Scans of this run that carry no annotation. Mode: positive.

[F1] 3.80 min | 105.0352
<mass>76.117 78.502 105.036</mass>
<y>39 39 999</y>

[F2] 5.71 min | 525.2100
<mass>112.075 155.106 164.078 189.019 196.993 211.093 221.105 253.090 261.117 295.214 305.099 305.173 360.156 371.091 481.227 505.323 511.378 525.206</mass>
<y>52 50 43 52 43 42 46 44 66 51 72 50 60 47 47 56 73 999</y>

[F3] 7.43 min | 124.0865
<mass>123.103 124.047 124.088</mass>
<y>122 136 999</y>

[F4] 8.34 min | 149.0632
<mass>88.982 105.019 134.093 149.062</mass>
<y>75 170 75 999</y>

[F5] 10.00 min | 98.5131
<mass>87.006 88.952 89.013 90.941 96.010 97.012</mass>
<y>999 127 242 313 219 771</y>

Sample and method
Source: Homo sapiens
MS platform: maXis
Preparation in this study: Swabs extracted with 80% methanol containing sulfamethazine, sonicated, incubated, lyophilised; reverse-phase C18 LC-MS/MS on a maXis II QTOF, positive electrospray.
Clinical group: deceased
Extract: 80% methanol
Treatment: decomposition of donor body outdoors
Method: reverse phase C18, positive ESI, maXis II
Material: skin swab
Project: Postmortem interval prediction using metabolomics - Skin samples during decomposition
